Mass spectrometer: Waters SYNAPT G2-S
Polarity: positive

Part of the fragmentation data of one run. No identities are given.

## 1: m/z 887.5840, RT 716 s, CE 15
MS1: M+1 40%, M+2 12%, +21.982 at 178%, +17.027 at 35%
109.105,10;
173.028,11;
237.240,10;
269.229,10;
283.028,20;
287.242,12;
294.127,9;
328.249,10;
341.314,36;
342.317,9;
344.275,18;
417.292,9;
468.242,9;
482.584,9;
549.281,18;
627.548,100;
628.544,30;
628.556,51;
636.949,9;
858.949,10;
873.137,9;
879.186,21

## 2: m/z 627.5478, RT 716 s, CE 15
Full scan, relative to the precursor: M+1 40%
81.072,2;
91.057,4;
95.087,2;
105.073,5;
117.073,2;
119.089,4;
131.089,2;
133.105,2;
143.086,2;
147.121,3;
171.124,2;
203.184,3;
269.234,2;
341.312,51;
342.316,10;
395.324,2;
627.547,100

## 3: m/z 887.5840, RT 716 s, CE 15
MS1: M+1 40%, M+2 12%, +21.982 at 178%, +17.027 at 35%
203.058,10;
269.233,20;
277.228,21;
283.220,9;
287.244,29;
288.245,10;
341.046,8;
341.313,49;
342.318,20;
343.008,10;
350.992,9;
361.276,19;
405.109,10;
626.579,9;
627.541,100;
628.542,24;
628.554,22;
629.558,10;
713.243,9;
849.469,10;
871.196,9;
887.584,11

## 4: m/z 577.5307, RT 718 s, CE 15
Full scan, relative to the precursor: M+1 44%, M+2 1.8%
102.010,4;
117.851,5;
149.136,5;
152.063,4;
192.047,6;
209.809,4;
235.921,5;
265.258,6;
278.039,5;
329.272,5;
335.076,6;
341.100,6;
363.312,4;
406.786,4;
421.895,4;
438.947,4;
501.506,4;
508.426,5;
526.630,7;
546.447,4;
558.930,4;
577.532,100

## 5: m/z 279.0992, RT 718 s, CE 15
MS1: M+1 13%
79.056,5;
123.004,5;
128.064,12;
128.109,7;
140.817,4;
152.066,6;
154.079,14;
171.042,9;
173.055,11;
174.056,6;
178.103,4;
183.033,7;
198.982,6;
201.051,100;
202.030,5;
202.049,7;
202.055,15;
205.037,6;
233.050,4;
258.096,5;
262.249,4;
279.100,31

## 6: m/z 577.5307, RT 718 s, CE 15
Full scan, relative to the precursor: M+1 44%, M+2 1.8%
51.964,2;
81.070,2;
95.090,2;
97.103,2;
121.107,3;
249.262,2;
264.064,2;
265.257,3;
265.287,2;
270.137,2;
303.198,2;
321.151,2;
335.293,4;
341.099,2;
376.226,2;
422.211,2;
450.286,5;
502.836,2;
503.401,5;
511.392,2;
548.305,4;
577.530,100

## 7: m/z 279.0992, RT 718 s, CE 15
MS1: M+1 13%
63.071,5;
79.054,6;
81.036,5;
92.074,5;
95.090,4;
133.026,11;
146.036,5;
149.027,4;
153.071,5;
161.843,5;
170.031,5;
170.144,4;
171.037,6;
173.092,6;
173.997,6;
183.041,7;
201.052,100;
202.060,6;
218.094,4;
250.117,6;
257.952,4;
279.102,40

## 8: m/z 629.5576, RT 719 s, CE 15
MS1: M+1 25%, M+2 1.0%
67.057,4;
81.073,3;
91.056,3;
95.089,3;
121.104,3;
123.121,5;
129.073,3;
131.088,6;
133.104,4;
147.123,3;
264.273,2;
267.273,3;
341.310,13;
341.320,3;
342.314,8;
342.323,4;
343.314,5;
384.359,3;
395.321,4;
425.453,2;
572.353,4;
629.558,100

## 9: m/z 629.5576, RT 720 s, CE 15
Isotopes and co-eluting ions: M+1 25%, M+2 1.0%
86.107,2;
91.056,3;
93.072,3;
97.102,2;
106.075,3;
109.104,4;
119.088,2;
120.093,3;
131.088,2;
145.104,3;
161.135,4;
173.133,2;
173.138,2;
204.189,3;
341.312,18;
342.314,7;
342.323,4;
343.320,8;
396.321,3;
424.421,3;
535.487,2;
629.558,100

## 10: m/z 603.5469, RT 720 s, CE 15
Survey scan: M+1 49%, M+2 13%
56.021,3;
69.073,3;
81.072,5;
95.087,5;
109.105,4;
121.106,3;
141.102,3;
263.243,3;
270.182,3;
336.963,4;
341.681,4;
360.437,4;
434.688,3;
441.249,3;
457.492,4;
488.052,3;
491.320,4;
505.196,3;
529.505,3;
541.899,3;
559.823,4;
603.546,100

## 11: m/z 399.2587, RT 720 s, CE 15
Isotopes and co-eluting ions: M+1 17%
67.055,9;
74.946,8;
77.038,9;
135.947,8;
142.090,10;
160.125,9;
177.192,10;
234.137,7;
240.239,10;
250.141,11;
270.762,8;
270.940,9;
289.796,8;
289.835,14;
296.301,100;
297.302,24;
310.167,9;
314.044,9;
326.219,9;
337.118,7;
339.809,10;
379.018,7

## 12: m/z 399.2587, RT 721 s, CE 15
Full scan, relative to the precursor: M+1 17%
83.052,10;
107.088,9;
117.075,5;
128.835,4;
143.014,5;
148.052,6;
156.107,5;
159.121,13;
190.177,9;
200.081,6;
211.209,6;
269.118,6;
269.250,11;
283.276,19;
290.190,4;
296.303,100;
297.298,7;
298.303,7;
299.163,6;
346.228,11;
356.153,6;
399.259,8

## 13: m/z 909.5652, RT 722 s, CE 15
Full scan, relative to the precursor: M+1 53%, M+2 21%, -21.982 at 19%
110.850,3;
190.105,3;
265.019,5;
283.025,85;
284.029,4;
341.311,7;
350.036,3;
352.371,3;
374.085,4;
603.551,3;
627.545,11;
628.559,4;
649.527,35;
650.531,17;
651.547,6;
683.974,3;
696.777,4;
763.296,3;
769.281,3;
825.470,3;
886.725,9;
909.565,100

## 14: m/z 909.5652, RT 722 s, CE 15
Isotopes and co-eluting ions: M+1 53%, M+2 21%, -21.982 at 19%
203.055,7;
283.025,98;
284.029,6;
341.312,8;
625.292,4;
627.546,6;
628.548,6;
649.529,21;
650.535,11;
651.535,6;
667.543,3;
909.564,100

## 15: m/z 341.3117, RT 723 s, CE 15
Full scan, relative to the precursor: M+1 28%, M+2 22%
67.880,63;
110.017,41;
113.878,69;
118.100,58;
154.925,58;
159.955,33;
161.203,36;
166.121,35;
177.847,35;
194.205,31;
206.029,44;
208.976,38;
225.985,51;
230.080,33;
240.235,100;
243.307,39;
263.873,34;
271.718,47;
289.988,33;
293.873,38;
297.682,33;
315.000,54

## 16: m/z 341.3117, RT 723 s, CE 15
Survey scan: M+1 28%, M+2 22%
69.072,10;
106.094,13;
119.061,8;
146.968,7;
240.236,56;
240.241,100;
241.246,20;
244.817,9;
258.281,17;
268.097,11;
278.229,12;
283.112,7;
300.063,11;
307.916,10;
316.873,8;
318.881,12;
323.204,7;
325.767,8;
325.802,12;
326.129,10;
326.219,8;
341.314,32

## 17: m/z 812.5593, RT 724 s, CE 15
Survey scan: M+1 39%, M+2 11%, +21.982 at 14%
67.057,4;
83.876,6;
101.967,4;
119.088,5;
230.101,3;
341.313,26;
449.877,4;
517.554,4;
548.976,5;
601.243,3;
627.546,100;
627.597,4;
628.551,45;
629.562,10;
630.566,3;
634.890,4;
812.553,4

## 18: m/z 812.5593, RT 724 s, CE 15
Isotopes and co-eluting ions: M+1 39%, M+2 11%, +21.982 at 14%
91.056,4;
133.106,4;
203.185,4;
227.097,5;
341.313,20;
342.321,8;
627.547,100;
628.549,44;
629.557,10;
630.564,5;
715.345,7

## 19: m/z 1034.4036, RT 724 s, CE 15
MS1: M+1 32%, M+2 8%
51.938,5;
115.893,5;
136.065,7;
137.061,4;
261.136,4;
361.995,5;
425.331,9;
428.044,11;
429.047,5;
527.399,100;
528.399,20;
529.393,7;
559.811,5;
623.121,4;
625.375,4;
790.159,5;
889.110,5;
907.550,4;
909.572,8;
910.574,8;
966.815,4;
1034.401,28

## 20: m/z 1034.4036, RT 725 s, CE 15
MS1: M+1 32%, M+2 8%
136.063,5;
261.136,10;
394.875,5;
425.326,10;
425.335,5;
426.331,7;
428.043,26;
429.054,6;
444.975,5;
527.398,100;
528.400,39;
529.406,11;
535.978,4;
638.085,4;
754.628,4;
776.123,6;
798.092,6;
836.914,4;
873.163,8;
931.154,4;
1013.072,4;
1034.401,51

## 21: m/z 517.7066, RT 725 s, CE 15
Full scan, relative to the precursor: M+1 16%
52.926,27;
92.121,28;
134.068,37;
136.066,100;
144.862,44;
207.101,52;
227.181,29;
261.129,56;
261.135,67;
278.754,25;
288.296,34;
311.945,41;
342.152,25;
349.077,26;
417.429,26;
429.046,27;
438.709,25;
447.733,33;
454.062,27;
455.240,33;
501.007,26;
513.085,50

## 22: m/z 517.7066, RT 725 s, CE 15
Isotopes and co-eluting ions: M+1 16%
56.050,12;
80.880,13;
95.088,12;
109.119,40;
132.053,15;
136.065,78;
139.115,15;
165.044,17;
254.762,18;
256.951,18;
261.132,100;
296.789,15;
312.911,15;
363.441,18;
395.319,17;
420.786,13;
428.049,22;
431.846,15;
465.442,16;
510.021,12;
510.389,24;
510.888,16

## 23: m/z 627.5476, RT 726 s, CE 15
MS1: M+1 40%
67.055,2;
79.056,1;
81.072,2;
91.057,4;
93.071,1;
95.088,3;
105.074,1;
109.103,2;
117.072,1;
119.088,5;
131.089,3;
133.105,4;
145.104,2;
171.120,1;
201.167,1;
203.185,4;
341.312,43;
342.316,11;
395.323,3;
455.759,1;
627.548,100

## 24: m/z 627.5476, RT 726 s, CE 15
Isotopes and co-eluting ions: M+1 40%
79.055,1;
81.072,2;
91.057,3;
93.072,1;
95.088,3;
105.072,3;
109.104,2;
117.073,1;
119.088,3;
131.088,2;
133.105,2;
145.106,1;
171.120,2;
203.183,3;
269.228,1;
269.235,1;
341.312,41;
342.315,11;
395.322,1;
627.547,100

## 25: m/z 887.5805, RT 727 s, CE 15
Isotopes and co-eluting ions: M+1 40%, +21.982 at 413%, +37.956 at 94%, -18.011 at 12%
117.066,29;
259.241,18;
269.227,20;
284.027,23;
299.011,19;
341.315,100;
342.316,32;
357.006,21;
367.339,20;
503.561,18;
511.928,16;
517.842,24;
589.563,30;
589.683,26;
627.543,53;
627.560,53;
628.547,29;
628.560,20;
671.995,17;
714.266,17;
802.811,18;
887.580,40

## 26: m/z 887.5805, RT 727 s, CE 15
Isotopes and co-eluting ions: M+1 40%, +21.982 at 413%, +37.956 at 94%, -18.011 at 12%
72.055,7;
79.056,8;
243.215,7;
269.231,14;
283.024,12;
287.234,7;
341.310,38;
341.316,16;
511.557,7;
627.545,100;
628.543,11;
628.554,24;
629.544,12;
629.560,15;
665.900,8;
669.543,7;
747.040,10;
781.948,10;
817.763,9;
827.869,7;
883.007,8;
887.579,8

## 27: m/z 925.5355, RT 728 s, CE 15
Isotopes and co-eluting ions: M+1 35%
55.983,10;
137.089,9;
164.829,7;
296.938,5;
298.998,6;
300.996,5;
342.314,8;
383.665,6;
408.684,5;
453.423,6;
492.181,6;
576.801,6;
592.374,7;
692.902,6;
708.537,5;
833.103,5;
858.406,8;
909.565,17;
910.563,7;
912.210,6;
913.272,7;
925.533,100

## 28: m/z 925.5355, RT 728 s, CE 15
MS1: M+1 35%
100.118,3;
163.175,3;
224.925,3;
273.904,3;
298.996,6;
299.007,5;
363.237,3;
423.337,3;
444.943,3;
459.225,3;
484.767,4;
526.462,3;
531.958,3;
627.545,4;
649.526,3;
662.911,3;
767.035,3;
791.432,3;
802.866,3;
874.235,3;
882.987,4;
925.539,100

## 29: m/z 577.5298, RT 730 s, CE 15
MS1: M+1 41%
67.056,2;
83.087,2;
95.088,3;
107.076,2;
107.088,1;
122.109,2;
124.079,2;
144.936,2;
149.132,2;
192.045,2;
197.116,3;
264.271,4;
264.277,3;
314.356,3;
387.345,2;
398.146,2;
400.886,3;
467.124,2;
470.298,2;
508.719,2;
549.223,2;
577.531,100

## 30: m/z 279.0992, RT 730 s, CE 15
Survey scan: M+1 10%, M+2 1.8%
95.008,3;
122.014,6;
129.069,7;
134.030,3;
134.099,6;
149.027,7;
152.068,3;
154.081,5;
171.040,6;
181.172,5;
183.037,4;
201.051,100;
201.186,3;
235.225,3;
238.113,7;
263.241,4;
279.097,50

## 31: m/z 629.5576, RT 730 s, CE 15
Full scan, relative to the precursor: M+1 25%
91.057,3;
95.088,5;
107.084,2;
109.103,2;
119.087,2;
120.092,3;
131.091,3;
134.110,2;
145.105,3;
157.107,2;
163.149,2;
171.121,2;
204.189,4;
269.232,3;
293.223,2;
341.311,22;
342.316,42;
343.312,2;
343.320,6;
344.321,2;
396.330,3;
629.558,100

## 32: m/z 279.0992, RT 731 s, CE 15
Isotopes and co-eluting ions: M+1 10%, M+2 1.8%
79.054,5;
95.087,8;
123.004,4;
128.066,19;
134.030,4;
171.040,9;
173.058,10;
174.065,5;
175.065,3;
177.066,14;
183.039,4;
201.050,100;
201.103,3;
202.056,20;
223.177,6;
234.003,9;
241.162,5;
279.100,99

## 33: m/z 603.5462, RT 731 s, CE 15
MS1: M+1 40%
81.070,3;
84.063,2;
95.089,3;
120.092,2;
135.120,3;
169.899,2;
178.007,2;
192.239,2;
196.003,2;
263.238,2;
263.247,4;
300.752,2;
357.247,3;
387.964,2;
439.819,2;
448.861,2;
452.676,2;
558.852,2;
560.509,2;
572.913,2;
584.044,2;
603.547,100

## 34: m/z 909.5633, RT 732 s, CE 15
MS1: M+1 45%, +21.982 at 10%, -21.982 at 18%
232.977,3;
265.013,5;
283.025,85;
310.877,3;
341.309,6;
627.543,9;
628.551,4;
649.524,17;
650.530,15;
650.549,3;
651.549,3;
663.880,3;
783.632,3;
909.565,100

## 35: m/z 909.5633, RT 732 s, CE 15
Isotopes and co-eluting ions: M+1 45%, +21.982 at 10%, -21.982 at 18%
203.058,4;
283.025,100;
284.025,5;
341.312,8;
627.543,6;
628.550,5;
649.530,35;
650.530,11;
651.541,4;
909.563,95

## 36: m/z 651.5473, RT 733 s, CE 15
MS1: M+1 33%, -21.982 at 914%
77.041,9;
105.074,11;
123.121,9;
131.088,13;
179.085,6;
184.077,7;
201.796,5;
257.240,7;
275.210,9;
294.896,9;
300.768,9;
381.323,6;
407.249,6;
426.378,5;
500.801,5;
517.177,8;
535.839,5;
551.778,6;
575.271,6;
627.598,6;
636.642,5;
651.547,100

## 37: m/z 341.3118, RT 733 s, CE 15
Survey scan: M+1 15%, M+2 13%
112.975,5;
113.011,14;
141.097,21;
143.057,15;
161.968,6;
187.157,8;
192.045,12;
196.983,8;
204.183,6;
206.064,8;
226.225,7;
240.234,100;
241.243,6;
260.183,11;
260.864,6;
264.065,9;
282.195,10;
297.973,10;
316.225,11;
323.208,7;
326.221,11;
341.314,27

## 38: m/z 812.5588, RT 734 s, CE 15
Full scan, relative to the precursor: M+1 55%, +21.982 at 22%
105.073,3;
121.928,3;
341.314,34;
385.772,4;
627.548,100;
628.551,63;
629.548,10;
629.566,4;
630.576,5;
635.226,3;
812.556,4;
812.568,4

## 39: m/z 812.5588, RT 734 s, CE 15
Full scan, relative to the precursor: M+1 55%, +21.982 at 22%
155.016,4;
341.313,43;
342.308,5;
627.546,100;
628.552,46;
629.557,10;
812.559,5

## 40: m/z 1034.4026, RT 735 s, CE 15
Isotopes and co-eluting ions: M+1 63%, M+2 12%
72.046,5;
136.065,12;
214.142,5;
261.129,14;
337.759,7;
425.330,11;
426.336,14;
428.048,26;
484.435,5;
527.399,100;
528.405,41;
529.403,10;
607.170,7;
626.458,9;
654.154,6;
693.580,5;
793.573,5;
909.556,8;
911.586,6;
991.715,5;
1027.658,5;
1034.402,60

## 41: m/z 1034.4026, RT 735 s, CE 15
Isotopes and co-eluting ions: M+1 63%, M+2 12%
136.065,5;
150.094,3;
159.063,4;
196.877,4;
261.129,3;
330.064,4;
404.200,3;
410.035,5;
425.328,13;
425.338,5;
428.047,33;
430.054,7;
527.397,100;
528.399,32;
529.405,9;
530.401,3;
541.713,3;
725.688,4;
921.323,3;
924.749,3;
1019.728,3;
1034.401,58

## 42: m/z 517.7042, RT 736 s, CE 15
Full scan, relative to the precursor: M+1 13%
56.929,16;
72.048,14;
113.062,28;
125.075,17;
136.066,31;
154.991,22;
213.194,21;
216.239,16;
225.908,15;
261.133,100;
264.274,15;
296.356,33;
304.026,13;
341.242,21;
355.036,41;
382.141,23;
391.402,16;
402.829,22;
424.716,19;
428.047,25;
479.876,24;
507.994,29

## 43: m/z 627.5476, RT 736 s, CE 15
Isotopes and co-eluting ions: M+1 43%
79.055,2;
91.057,4;
93.072,2;
95.088,2;
105.073,3;
109.104,2;
117.073,2;
119.088,2;
121.104,2;
131.089,3;
133.104,3;
145.105,2;
159.120,2;
171.120,2;
185.135,2;
203.184,3;
269.231,3;
341.313,50;
342.315,12;
343.317,2;
395.322,2;
627.548,100

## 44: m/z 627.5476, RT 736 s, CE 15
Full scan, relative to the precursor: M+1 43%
79.056,3;
81.072,1;
91.057,5;
93.072,3;
95.088,4;
105.072,3;
107.088,2;
117.073,4;
119.089,4;
131.089,2;
133.104,3;
171.121,1;
203.183,3;
269.233,2;
341.313,43;
342.315,9;
395.323,3;
627.548,100

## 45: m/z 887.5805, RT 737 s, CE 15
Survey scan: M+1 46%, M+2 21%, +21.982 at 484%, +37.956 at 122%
53.057,18;
67.056,9;
122.049,10;
152.190,11;
199.155,11;
234.247,9;
269.231,28;
283.020,25;
341.311,62;
499.796,11;
573.415,9;
620.615,10;
625.558,11;
626.523,11;
627.546,100;
628.550,78;
629.550,12;
771.602,10;
812.554,11;
818.188,10;
870.201,16;
887.574,20

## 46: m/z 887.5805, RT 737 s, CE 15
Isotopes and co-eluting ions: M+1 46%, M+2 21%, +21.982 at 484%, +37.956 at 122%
95.088,6;
269.233,8;
271.327,5;
283.023,8;
284.026,11;
287.244,7;
326.323,6;
341.312,69;
342.318,6;
345.285,5;
455.340,5;
579.639,9;
598.082,5;
627.546,100;
628.532,14;
628.552,36;
629.553,15;
630.555,6;
731.016,5;
761.003,6;
845.560,6;
887.572,16

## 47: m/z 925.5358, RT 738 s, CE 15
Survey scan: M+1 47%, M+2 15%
50.049,6;
119.108,11;
148.170,5;
200.109,5;
208.837,6;
299.002,6;
343.198,8;
356.145,6;
369.188,5;
479.196,5;
544.033,7;
547.244,6;
580.910,6;
648.654,6;
699.785,5;
765.833,6;
779.624,5;
812.551,8;
836.560,8;
891.682,5;
910.566,10;
925.539,100

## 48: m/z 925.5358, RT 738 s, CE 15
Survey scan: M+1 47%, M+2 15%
120.837,7;
246.799,11;
298.999,27;
299.008,9;
300.855,6;
341.311,12;
343.208,8;
410.779,10;
423.316,6;
493.386,8;
594.472,14;
629.567,8;
633.320,7;
665.498,7;
665.519,12;
690.153,9;
748.820,19;
754.979,14;
883.522,6;
909.223,7;
925.525,98;
925.547,100

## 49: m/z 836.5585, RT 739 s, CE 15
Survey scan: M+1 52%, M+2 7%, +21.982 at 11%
88.043,8;
152.058,7;
199.161,10;
283.297,7;
322.670,8;
343.092,8;
346.302,7;
455.475,8;
459.347,9;
500.519,8;
540.076,9;
558.472,8;
588.510,10;
589.372,9;
651.545,100;
652.547,44;
653.547,8;
653.562,53;
654.567,14;
738.148,9;
806.647,9;
836.556,18

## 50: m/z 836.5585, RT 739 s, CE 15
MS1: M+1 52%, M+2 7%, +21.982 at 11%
117.073,7;
173.852,8;
208.000,10;
212.869,6;
237.995,6;
341.308,13;
367.269,7;
485.560,17;
548.226,8;
578.343,6;
623.428,8;
651.544,100;
652.536,10;
652.555,43;
653.547,15;
653.564,47;
654.553,9;
654.573,15;
676.779,10;
712.093,8;
770.840,6;
827.489,14

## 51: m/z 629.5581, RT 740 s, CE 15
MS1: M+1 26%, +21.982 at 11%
67.058,2;
81.070,2;
91.056,4;
95.088,2;
105.072,3;
109.103,2;
110.109,2;
119.087,4;
121.104,2;
131.089,2;
133.104,5;
145.104,3;
161.135,2;
204.189,2;
264.276,1;
269.233,2;
270.238,2;
341.311,16;
342.315,23;
343.317,2;
396.330,2;
629.560,100

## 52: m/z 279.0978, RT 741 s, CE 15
96.958,12;
115.923,14;
149.026,16;
154.081,13;
157.106,18;
163.827,27;
171.040,12;
172.044,12;
173.057,38;
183.039,7;
197.117,13;
201.050,100;
201.944,12;
202.056,31;
203.113,11;
207.803,12;
243.139,15;
244.038,11;
248.996,11;
249.193,13;
253.002,8;
279.099,59

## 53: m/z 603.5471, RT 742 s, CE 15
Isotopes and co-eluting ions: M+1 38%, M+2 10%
66.002,2;
81.072,2;
105.072,3;
107.088,2;
123.122,2;
161.137,3;
162.943,3;
189.856,2;
263.245,4;
264.071,2;
293.186,2;
323.087,2;
341.101,4;
348.780,2;
356.911,2;
360.104,2;
383.268,2;
398.127,2;
431.942,2;
438.358,2;
553.326,3;
603.545,100

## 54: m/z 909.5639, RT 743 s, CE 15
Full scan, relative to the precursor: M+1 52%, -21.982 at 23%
91.058,3;
203.056,5;
265.015,4;
283.025,87;
284.026,4;
341.314,6;
627.550,12;
628.547,3;
649.529,27;
650.520,4;
650.536,12;
651.545,7;
667.543,3;
909.564,100

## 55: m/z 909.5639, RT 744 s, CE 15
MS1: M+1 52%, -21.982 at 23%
265.014,5;
283.025,75;
284.029,7;
341.314,3;
443.258,3;
627.545,5;
628.551,4;
629.563,5;
649.529,23;
650.526,7;
650.540,10;
909.566,100

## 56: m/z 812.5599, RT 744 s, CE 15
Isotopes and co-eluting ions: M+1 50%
57.906,4;
341.313,28;
342.316,8;
382.142,3;
627.548,100;
628.551,49;
629.556,20;
630.562,6;
812.563,12

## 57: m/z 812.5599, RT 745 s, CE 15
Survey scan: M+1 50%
109.105,3;
203.185,3;
341.312,32;
342.319,5;
361.281,3;
627.547,100;
628.551,46;
629.556,16;
630.559,6;
812.560,6

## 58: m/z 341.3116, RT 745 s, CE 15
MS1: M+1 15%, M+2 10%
73.044,11;
84.091,8;
93.047,19;
93.073,26;
96.048,9;
97.077,7;
112.075,12;
121.070,9;
154.082,14;
155.057,16;
183.176,7;
226.212,10;
226.225,13;
229.276,8;
240.229,15;
240.238,100;
241.246,13;
266.290,10;
294.215,9;
296.296,7;
304.215,10;
341.311,47

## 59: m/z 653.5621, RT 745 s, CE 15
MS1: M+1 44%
81.071,12;
93.070,8;
118.074,9;
135.118,8;
147.121,10;
149.140,7;
151.153,12;
157.088,7;
157.104,12;
187.116,9;
340.363,8;
341.303,8;
341.316,12;
347.186,9;
367.325,7;
422.342,7;
438.365,7;
451.139,8;
597.486,13;
610.315,9;
622.900,10;
653.562,100

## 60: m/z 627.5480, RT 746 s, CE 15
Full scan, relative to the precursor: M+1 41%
81.072,2;
91.057,3;
93.073,2;
95.088,3;
97.104,2;
105.073,3;
109.104,2;
119.089,3;
131.088,2;
133.105,3;
203.184,4;
269.233,3;
341.313,45;
342.315,10;
343.319,1;
395.330,2;
627.548,100

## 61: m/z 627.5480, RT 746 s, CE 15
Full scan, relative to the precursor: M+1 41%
81.072,2;
91.057,3;
95.088,4;
105.072,2;
109.104,1;
117.072,2;
119.089,4;
121.105,1;
129.072,2;
131.089,3;
133.104,2;
143.089,1;
145.105,2;
171.120,2;
203.185,4;
269.233,2;
270.235,1;
341.312,41;
342.314,10;
395.321,3;
627.547,100

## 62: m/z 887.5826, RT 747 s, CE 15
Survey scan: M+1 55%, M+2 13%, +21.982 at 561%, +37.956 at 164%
175.966,12;
241.073,9;
269.229,13;
269.237,22;
270.236,9;
283.021,12;
287.242,12;
319.772,14;
341.313,80;
367.948,9;
421.947,12;
530.704,9;
601.357,10;
627.546,100;
628.537,9;
628.553,56;
629.557,13;
631.497,9;
697.976,10;
822.004,17;
827.144,9;
887.596,12

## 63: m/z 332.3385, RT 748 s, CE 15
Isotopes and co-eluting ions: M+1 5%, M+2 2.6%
95.087,29;
106.064,21;
113.062,22;
115.944,36;
117.073,41;
119.087,59;
120.086,35;
134.077,19;
137.930,49;
156.140,39;
188.215,29;
194.089,26;
204.117,18;
209.078,39;
214.925,60;
219.222,29;
240.279,18;
248.222,38;
258.151,29;
314.839,22;
317.731,37;
332.337,100
